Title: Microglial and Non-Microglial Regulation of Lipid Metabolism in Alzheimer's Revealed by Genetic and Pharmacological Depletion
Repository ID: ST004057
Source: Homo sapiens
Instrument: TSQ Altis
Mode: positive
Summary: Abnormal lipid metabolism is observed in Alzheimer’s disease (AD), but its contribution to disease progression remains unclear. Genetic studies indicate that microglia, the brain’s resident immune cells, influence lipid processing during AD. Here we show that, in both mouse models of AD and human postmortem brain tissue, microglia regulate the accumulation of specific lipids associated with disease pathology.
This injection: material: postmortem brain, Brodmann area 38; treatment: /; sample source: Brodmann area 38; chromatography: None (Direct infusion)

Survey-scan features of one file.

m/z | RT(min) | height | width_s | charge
534.6 | 0.10 | 2.4e5 | 9 | -
543.6 | 0.12 | 1.3e5 | 6 | -
646.9 | 0.13 | 1.7e5 | 11 | -
667.8 | 0.17 | 2.2e5 | 7 | -
969.0 | 0.17 | 2.2e5 | 41 | -
968.2 | 0.18 | 2.0e5 | 13 | -
979.4 | 0.20 | 2.2e5 | 316 | -
989.3 | 0.20 | 2.2e5 | 11 | -
982.4 | 0.20 | 2.0e5 | 25 | -
601.9 | 0.20 | 1.9e5 | 8 | -
556.1 | 0.22 | 2.2e5 | 6 | -
642.9 | 0.22 | 2.0e5 | 4 | -
876.3 | 0.22 | 1.8e5 | 15 | -
998.1 | 0.22 | 1.8e5 | 9 | -
660.7 | 0.22 | 1.6e5 | 6 | -
870.0 | 0.23 | 2.1e5 | 6 | -
950.3 | 0.23 | 1.7e5 | 9 | -
960.3 | 0.25 | 2.2e5 | 14 | -
936.3 | 0.25 | 2.1e5 | 23 | -
954.3 | 0.25 | 1.7e5 | 7 | -
875.1 | 0.27 | 2.0e5 | 21 | -
894.4 | 0.27 | 1.8e5 | 16 | -
971.4 | 0.30 | 2.3e5 | 26 | -
953.3 | 0.30 | 2.1e5 | 17 | -
996.5 | 0.30 | 2.0e5 | 6 | -
961.3 | 0.30 | 1.9e5 | 18 | -
985.4 | 0.30 | 1.8e5 | 28 | -
994.4 | 0.32 | 2.1e5 | 11 | -
879.8 | 0.32 | 2.0e5 | 11 | -
990.5 | 0.33 | 2.0e5 | 23 | -
624.6 | 0.33 | 1.9e5 | 10 | -
992.0 | 0.33 | 1.4e5 | 5 | -
879.0 | 0.35 | 2.3e5 | 16 | -
867.3 | 0.35 | 2.2e5 | 10 | -
515.3 | 0.35 | 2.1e5 | 40 | -
864.0 | 0.35 | 2.1e5 | 12 | -
933.3 | 0.37 | 2.3e5 | 8 | -
909.9 | 0.37 | 2.2e5 | 18 | -
866.3 | 0.37 | 2.0e5 | 13 | -
888.4 | 0.37 | 1.9e5 | 9 | -
926.0 | 0.37 | 1.8e5 | 10 | -
987.2 | 0.38 | 2.4e5 | 15 | 1
852.0 | 0.38 | 2.3e5 | 19 | -
966.0 | 0.38 | 2.2e5 | 19 | -
993.1 | 0.38 | 2.0e5 | 5 | -
943.1 | 0.40 | 2.3e5 | 15 | -
628.3 | 0.40 | 2.3e5 | 23 | -
611.7 | 0.40 | 2.1e5 | 9 | -
918.0 | 0.40 | 2.0e5 | 10 | -
954.3 | 0.40 | 1.9e5 | 5 | -
952.6 | 0.42 | 2.4e5 | 22 | -
986.6 | 0.42 | 2.3e5 | 289 | -
892.2 | 0.42 | 2.1e5 | 11 | -
994.7 | 0.42 | 1.9e5 | 7 | -
989.4 | 0.42 | 1.8e5 | 14 | -
554.1 | 0.42 | 1.8e5 | 21 | -
729.4 | 0.43 | 2.1e5 | 12 | -
888.7 | 0.43 | 2.0e5 | 23 | -
559.7 | 0.43 | 1.8e5 | 12 | -
973.4 | 0.45 | 2.3e5 | 25 | -
839.2 | 0.45 | 2.3e5 | 22 | -
654.2 | 0.45 | 1.9e5 | 10 | -
634.8 | 0.45 | 1.6e5 | 8 | -
941.2 | 0.47 | 2.3e5 | 23 | -
663.3 | 0.47 | 2.2e5 | 15 | -
918.5 | 0.47 | 2.1e5 | 23 | -
610.8 | 0.47 | 2.0e5 | 8 | -
509.9 | 0.47 | 1.7e5 | 22 | -
996.0 | 0.47 | 1.5e5 | 7 | -
714.9 | 0.48 | 2.4e5 | 8 | -
991.6 | 0.48 | 2.4e5 | 12 | 1
823.1 | 0.48 | 2.3e5 | 7 | -
976.7 | 0.50 | 2.4e5 | 21 | -
958.5 | 0.50 | 2.2e5 | 8 | -
568.7 | 0.52 | 2.3e5 | 12 | -
993.2 | 0.52 | 2.0e5 | 18 | -
876.2 | 0.52 | 1.8e5 | 11 | -
744.3 | 0.53 | 2.3e5 | 21 | -
964.6 | 0.53 | 2.3e5 | 39 | -
910.8 | 0.53 | 2.3e5 | 14 | -
987.8 | 0.53 | 2.2e5 | 29 | -
510.8 | 0.53 | 2.2e5 | 10 | -
912.9 | 0.53 | 2.1e5 | 41 | -
918.2 | 0.53 | 2.1e5 | 21 | -
906.2 | 0.53 | 1.9e5 | 7 | -
862.1 | 0.55 | 2.2e5 | 14 | -
546.4 | 0.55 | 2.2e5 | 28 | -
870.3 | 0.55 | 1.9e5 | 8 | -
580.0 | 0.55 | 1.5e5 | 7 | -
993.7 | 0.57 | 2.4e5 | 291 | -
856.0 | 0.57 | 2.4e5 | 22 | -
685.9 | 0.57 | 2.3e5 | 31 | -
935.9 | 0.57 | 2.0e5 | 16 | -
941.7 | 0.58 | 2.4e5 | 16 | -
591.1 | 0.58 | 2.3e5 | 9 | -
601.8 | 0.58 | 2.0e5 | 11 | -
875.1 | 0.58 | 2.0e5 | 9 | -
893.2 | 0.58 | 1.5e5 | 7 | -
658.9 | 0.60 | 2.1e5 | 8 | -
554.8 | 0.60 | 2.0e5 | 14 | -
899.2 | 0.60 | 1.9e5 | 10 | -
536.2 | 0.62 | 2.3e5 | 40 | -
988.8 | 0.62 | 2.1e5 | 7 | -
610.1 | 0.63 | 2.3e5 | 7 | -
601.0 | 0.67 | 2.4e5 | 11 | -
720.0 | 0.67 | 2.0e5 | 11 | -
689.8 | 0.67 | 1.9e5 | 6 | -
635.0 | 0.68 | 2.4e5 | 21 | -
974.7 | 0.68 | 1.9e5 | 10 | -
988.5 | 0.68 | 1.8e5 | 10 | 1
999.0 | 0.70 | 2.4e5 | 14 | -
892.9 | 0.70 | 2.3e5 | 14 | -
600.1 | 0.70 | 2.2e5 | 272 | -
588.9 | 0.70 | 2.2e5 | 10 | -
656.9 | 0.70 | 2.1e5 | 6 | -
925.0 | 0.72 | 2.3e5 | 15 | -
922.9 | 0.72 | 2.3e5 | 16 | -
942.8 | 0.72 | 2.3e5 | 5 | -
676.0 | 0.72 | 2.2e5 | 19 | -
893.5 | 0.72 | 2.2e5 | 268 | -
825.4 | 0.72 | 2.1e5 | 4 | -
586.0 | 0.72 | 2.1e5 | 7 | -
555.5 | 0.72 | 1.3e5 | 10 | -
973.2 | 0.73 | 2.2e5 | 287 | -
939.9 | 0.73 | 2.2e5 | 32 | -
604.2 | 0.75 | 2.4e5 | 15 | -
600.6 | 0.75 | 2.3e5 | 9 | -
579.4 | 0.75 | 2.3e5 | 7 | -
584.9 | 0.75 | 2.1e5 | 14 | -
992.4 | 0.75 | 1.8e5 | 8 | -
952.6 | 0.77 | 2.3e5 | 26 | -
893.9 | 0.77 | 2.2e5 | 289 | -
729.8 | 0.77 | 1.9e5 | 19 | -
907.9 | 0.77 | 1.9e5 | 5 | -
881.8 | 0.78 | 2.4e5 | 290 | -
966.0 | 0.78 | 2.3e5 | 11 | -
516.7 | 0.78 | 1.7e5 | 10 | -
510.4 | 0.78 | 1.6e5 | 10 | -
873.5 | 0.80 | 2.3e5 | 268 | -
919.3 | 0.80 | 2.2e5 | 261 | -
973.6 | 0.80 | 2.2e5 | 6 | -
700.0 | 0.80 | 2.0e5 | 8 | -
980.3 | 0.80 | 1.8e5 | 20 | -
545.6 | 0.82 | 2.4e5 | 17 | -
559.0 | 0.82 | 2.1e5 | 15 | -
983.4 | 0.82 | 1.9e5 | 19 | -
866.6 | 0.83 | 2.4e5 | 266 | -
582.9 | 0.83 | 2.4e5 | 12 | -
870.3 | 0.83 | 2.2e5 | 10 | -
622.7 | 0.83 | 2.0e5 | 12 | -
648.1 | 0.83 | 1.9e5 | 258 | -
598.1 | 0.83 | 1.7e5 | 5 | -
571.1 | 0.85 | 2.3e5 | 27 | -
954.7 | 0.85 | 2.3e5 | 272 | -
717.2 | 0.87 | 2.4e5 | 258 | -
858.2 | 0.87 | 2.4e5 | 255 | -
589.7 | 0.89 | 2.3e5 | 18 | -
597.6 | 0.89 | 2.3e5 | 9 | -
557.2 | 0.89 | 2.2e5 | 17 | -
579.5 | 0.89 | 2.0e5 | 11 | -
999.4 | 0.89 | 1.9e5 | 259 | -
514.3 | 0.89 | 1.9e5 | 18 | -
876.9 | 0.90 | 2.4e5 | 13 | -
926.0 | 0.90 | 2.2e5 | 259 | -
964.9 | 0.90 | 2.2e5 | 18 | -
586.4 | 0.90 | 2.2e5 | 7 | -
715.0 | 0.90 | 2.1e5 | 8 | -
869.8 | 0.90 | 2.1e5 | 269 | -
984.4 | 0.90 | 1.8e5 | 288 | -
558.4 | 0.90 | 1.8e5 | 15 | -
726.3 | 0.90 | 1.7e5 | 11 | -
678.5 | 0.92 | 2.3e5 | 261 | -
971.2 | 0.92 | 2.0e5 | 268 | -
998.0 | 0.92 | 1.4e5 | 8 | -
933.5 | 0.94 | 1.8e5 | 7 | -
583.7 | 0.94 | 1.7e5 | 11 | -
862.0 | 0.95 | 2.3e5 | 248 | -
938.7 | 0.95 | 2.1e5 | 278 | -
995.7 | 0.95 | 2.1e5 | 44 | -
874.3 | 0.95 | 2.1e5 | 251 | -
935.8 | 0.95 | 2.0e5 | 257 | 1
861.0 | 0.95 | 2.0e5 | 11 | -
611.8 | 0.95 | 1.9e5 | 6 | -
955.9 | 0.95 | 1.9e5 | 250 | -
534.0 | 0.95 | 1.7e5 | 7 | -
899.0 | 0.97 | 2.4e5 | 293 | -
995.1 | 0.97 | 2.3e5 | 276 | -
902.3 | 0.97 | 2.1e5 | 256 | -
982.9 | 0.97 | 2.1e5 | 256 | -
886.3 | 0.97 | 1.9e5 | 252 | -
884.5 | 0.97 | 1.9e5 | 9 | -
989.3 | 0.99 | 2.4e5 | 247 | 1
923.8 | 0.99 | 2.3e5 | 269 | -
941.6 | 0.99 | 2.3e5 | 252 | -
956.6 | 0.99 | 2.2e5 | 260 | -
920.2 | 0.99 | 2.2e5 | 254 | -
991.5 | 0.99 | 2.1e5 | 279 | -
888.2 | 0.99 | 2.1e5 | 252 | -
888.9 | 0.99 | 2.1e5 | 253 | -
979.8 | 0.99 | 2.0e5 | 252 | -
872.9 | 0.99 | 1.8e5 | 258 | -
969.9 | 0.99 | 1.7e5 | 264 | -
604.4 | 1.00 | 2.3e5 | 273 | -
970.9 | 1.00 | 2.3e5 | 253 | -
857.3 | 1.00 | 2.3e5 | 284 | -
965.7 | 1.00 | 2.2e5 | 282 | -
602.5 | 1.00 | 2.2e5 | 245 | -
895.9 | 1.00 | 2.0e5 | 262 | -
939.9 | 1.00 | 1.9e5 | 252 | -
827.4 | 5.02 | 2.4e5 | 258 | -
618.7 | 5.02 | 2.3e5 | 259 | -
997.2 | 5.02 | 1.8e5 | 249 | -
619.5 | 5.04 | 2.4e5 | 244 | -
822.2 | 5.04 | 1.8e5 | 252 | -
665.8 | 5.04 | 1.7e5 | 251 | -
609.8 | 5.05 | 2.1e5 | 268 | -
940.2 | 5.05 | 2.0e5 | 257 | -
981.9 | 5.05 | 1.7e5 | 14 | -
986.1 | 5.06 | 2.3e5 | 261 | -
605.7 | 5.06 | 2.0e5 | 249 | -
607.9 | 5.08 | 2.2e5 | 4 | -
935.3 | 5.08 | 2.0e5 | 269 | -
961.4 | 5.09 | 2.3e5 | 251 | -
941.9 | 5.09 | 1.9e5 | 10 | -
992.2 | 5.10 | 1.6e5 | 271 | -
975.1 | 5.12 | 2.3e5 | 256 | -
922.3 | 5.12 | 2.2e5 | 14 | -
956.9 | 5.12 | 2.0e5 | 8 | -
610.2 | 5.12 | 1.5e5 | 9 | -
865.3 | 5.13 | 2.4e5 | 269 | -
826.3 | 5.13 | 2.2e5 | 20 | -
905.9 | 5.13 | 1.8e5 | 9 | -
887.3 | 5.13 | 1.7e5 | 8 | -
990.3 | 5.13 | 1.6e5 | 3 | -
987.5 | 5.13 | 1.4e5 | 6 | -
985.7 | 5.14 | 1.9e5 | 5 | -
619.2 | 5.16 | 2.3e5 | 15 | -
869.3 | 5.16 | 2.2e5 | 20 | -
976.7 | 5.16 | 2.1e5 | 262 | -
964.7 | 5.16 | 2.0e5 | 25 | -
627.9 | 5.16 | 1.9e5 | 10 | -
894.2 | 5.16 | 1.8e5 | 14 | -
690.2 | 5.16 | 1.7e5 | 9 | -
933.4 | 5.16 | 1.7e5 | 8 | -
846.3 | 5.17 | 2.3e5 | 7 | -
626.2 | 5.17 | 2.3e5 | 9 | -
872.1 | 5.17 | 2.2e5 | 253 | -
829.4 | 5.17 | 2.2e5 | 6 | -
994.0 | 5.17 | 2.1e5 | 7 | -
714.9 | 5.17 | 2.0e5 | 9 | -
936.9 | 5.17 | 1.9e5 | 10 | -
924.9 | 5.17 | 1.8e5 | 8 | -
892.7 | 5.18 | 2.4e5 | 290 | -
658.1 | 5.18 | 2.1e5 | 10 | -
750.0 | 5.18 | 2.0e5 | 10 | -
941.1 | 5.18 | 1.9e5 | 13 | -
633.0 | 5.20 | 2.3e5 | 10 | -
901.4 | 5.20 | 2.2e5 | 10 | -
861.3 | 5.20 | 2.2e5 | 4 | -
843.2 | 5.20 | 1.9e5 | 5 | -
856.1 | 5.20 | 1.8e5 | 9 | -
944.1 | 5.21 | 2.1e5 | 4 | -
885.3 | 5.21 | 1.9e5 | 11 | -
868.2 | 5.21 | 1.8e5 | 14 | -
994.4 | 5.21 | 1.7e5 | 10 | -
825.3 | 5.22 | 2.1e5 | 9 | -
716.2 | 5.22 | 2.1e5 | 7 | -
919.0 | 5.24 | 2.0e5 | 19 | -
900.5 | 5.25 | 2.3e5 | 7 | -
726.0 | 5.25 | 2.0e5 | 6 | -
911.1 | 5.26 | 2.1e5 | 21 | -
897.2 | 5.26 | 2.1e5 | 276 | -
840.1 | 5.26 | 2.0e5 | 7 | -
832.0 | 5.26 | 2.0e5 | 10 | -
936.2 | 5.26 | 1.9e5 | 8 | -
940.1 | 5.26 | 1.9e5 | 8 | -
954.0 | 5.26 | 1.6e5 | 5 | -
952.3 | 5.26 | 1.6e5 | 7 | -
880.2 | 5.28 | 2.3e5 | 16 | -
993.6 | 5.28 | 2.1e5 | 6 | -
986.4 | 5.28 | 2.1e5 | 14 | -
602.4 | 5.28 | 1.9e5 | 16 | -
854.3 | 5.29 | 2.3e5 | 4 | -
858.9 | 5.29 | 2.2e5 | 14 | -
882.7 | 5.29 | 2.2e5 | 39 | -
894.9 | 5.29 | 2.1e5 | 18 | -
956.3 | 5.29 | 1.9e5 | 14 | -
919.6 | 5.29 | 1.7e5 | 21 | -
988.5 | 5.29 | 1.6e5 | 9 | -
622.2 | 5.30 | 2.4e5 | 6 | -
703.2 | 5.30 | 2.3e5 | 7 | -
941.7 | 5.30 | 2.1e5 | 8 | -
634.8 | 5.30 | 2.0e5 | 5 | -
958.5 | 5.32 | 1.7e5 | 14 | -
920.9 | 5.32 | 1.6e5 | 14 | -
887.4 | 5.33 | 2.0e5 | 4 | -
979.0 | 5.33 | 1.9e5 | 10 | -
925.3 | 5.33 | 1.7e5 | 9 | -
920.1 | 5.33 | 1.7e5 | 10 | -
977.5 | 5.33 | 1.6e5 | 15 | -
619.9 | 5.34 | 2.1e5 | 7 | -
955.6 | 5.36 | 2.0e5 | 15 | -
976.4 | 5.36 | 1.8e5 | 13 | 1
888.8 | 5.37 | 2.3e5 | 26 | -
936.7 | 5.37 | 2.3e5 | 28 | 1
924.1 | 5.37 | 2.2e5 | 35 | -
992.8 | 5.38 | 2.3e5 | 11 | -
968.7 | 5.38 | 2.0e5 | 26 | -
937.2 | 5.38 | 1.9e5 | 22 | 1
856.0 | 5.38 | 1.5e5 | 4 | -
991.1 | 5.40 | 2.0e5 | 22 | -
908.8 | 5.40 | 1.7e5 | 9 | -
887.6 | 5.40 | 1.6e5 | 14 | -
641.2 | 5.41 | 2.4e5 | 13 | -
690.2 | 5.41 | 2.2e5 | 5 | -
964.0 | 5.41 | 2.2e5 | 31 | -
936.2 | 5.41 | 1.8e5 | 10 | -
923.6 | 5.42 | 2.4e5 | 15 | -
619.4 | 5.42 | 2.3e5 | 5 | -
967.1 | 5.42 | 2.1e5 | 8 | -
902.4 | 5.42 | 1.9e5 | 7 | -
934.7 | 5.44 | 2.3e5 | 33 | -
957.7 | 5.44 | 1.7e5 | 10 | -
986.8 | 5.45 | 2.0e5 | 31 | 1
998.9 | 5.45 | 2.0e5 | 17 | -
907.3 | 5.45 | 1.8e5 | 6 | -
983.4 | 5.45 | 1.5e5 | 26 | -
883.1 | 5.45 | 1.4e5 | 3 | -
864.0 | 5.45 | 1.2e5 | 5 | -
894.1 | 5.46 | 2.2e5 | 6 | -
977.0 | 5.46 | 2.0e5 | 8 | -
996.4 | 5.46 | 2.0e5 | 13 | -
912.2 | 5.48 | 1.9e5 | 9 | -
628.2 | 5.48 | 1.8e5 | 21 | -
875.6 | 5.49 | 2.1e5 | 30 | -
934.4 | 5.49 | 1.5e5 | 6 | -
654.1 | 5.50 | 2.4e5 | 11 | -
940.5 | 5.50 | 2.2e5 | 26 | 1
843.8 | 5.50 | 2.2e5 | 42 | -
965.9 | 5.50 | 2.0e5 | 14 | -
602.0 | 5.50 | 2.0e5 | 10 | -
728.7 | 5.52 | 2.3e5 | 4 | -
969.7 | 5.52 | 2.2e5 | 8 | -
604.6 | 5.52 | 2.1e5 | 13 | -
924.9 | 5.52 | 2.1e5 | 14 | -
895.6 | 5.53 | 2.3e5 | 36 | -
864.4 | 5.53 | 2.0e5 | 11 | -
925.6 | 5.53 | 1.9e5 | 10 | -
962.5 | 5.54 | 2.3e5 | 10 | -
955.9 | 5.54 | 2.1e5 | 12 | 1
913.1 | 5.54 | 2.0e5 | 14 | -
906.9 | 5.54 | 1.9e5 | 20 | -
985.5 | 5.56 | 2.2e5 | 22 | -
982.6 | 5.56 | 1.8e5 | 39 | -
857.1 | 5.56 | 1.6e5 | 6 | -
856.0 | 5.56 | 1.5e5 | 8 | -
972.9 | 5.57 | 2.2e5 | 8 | -
942.3 | 5.57 | 2.0e5 | 18 | -
894.5 | 5.57 | 1.8e5 | 21 | -
953.9 | 5.58 | 2.4e5 | 39 | -
604.2 | 5.58 | 2.3e5 | 8 | -
909.1 | 5.58 | 2.2e5 | 10 | -
952.3 | 5.58 | 2.2e5 | 11 | -
860.3 | 5.58 | 2.1e5 | 16 | -
994.4 | 5.58 | 2.1e5 | 12 | -
729.7 | 5.58 | 2.1e5 | 6 | -
938.5 | 5.58 | 2.0e5 | 15 | -
980.3 | 5.58 | 2.0e5 | 25 | -
924.5 | 5.58 | 2.0e5 | 23 | -
702.2 | 5.58 | 2.0e5 | 42 | -
911.9 | 5.58 | 2.0e5 | 9 | -
886.3 | 5.60 | 2.1e5 | 26 | -
983.3 | 5.60 | 1.8e5 | 48 | -
997.0 | 5.61 | 2.4e5 | 12 | -
866.0 | 5.61 | 1.3e5 | 6 | -
845.1 | 5.62 | 2.1e5 | 5 | -
989.8 | 5.62 | 2.0e5 | 41 | -
996.0 | 5.62 | 1.9e5 | 6 | -
966.3 | 5.62 | 1.6e5 | 6 | -
867.1 | 5.64 | 2.2e5 | 12 | -
891.7 | 5.64 | 2.1e5 | 13 | -
879.2 | 5.64 | 2.1e5 | 12 | -
881.1 | 5.64 | 1.4e5 | 6 | -
912.7 | 5.65 | 2.3e5 | 26 | -
602.6 | 5.65 | 2.3e5 | 25 | -
843.1 | 5.65 | 2.1e5 | 10 | -
971.4 | 5.65 | 2.0e5 | 18 | -
914.6 | 5.66 | 2.3e5 | 6 | -
865.4 | 5.66 | 2.2e5 | 18 | -
978.1 | 5.66 | 2.0e5 | 14 | -
981.3 | 5.66 | 1.9e5 | 6 | -
658.8 | 5.68 | 2.1e5 | 11 | -
985.8 | 5.68 | 2.0e5 | 14 | -
926.0 | 5.68 | 1.8e5 | 33 | -
961.2 | 5.68 | 1.3e5 | 6 | -
955.4 | 5.69 | 2.4e5 | 8 | -
982.9 | 5.69 | 2.2e5 | 14 | -
869.7 | 5.69 | 2.1e5 | 18 | -
908.2 | 5.69 | 2.1e5 | 20 | -
628.8 | 5.70 | 2.2e5 | 10 | -
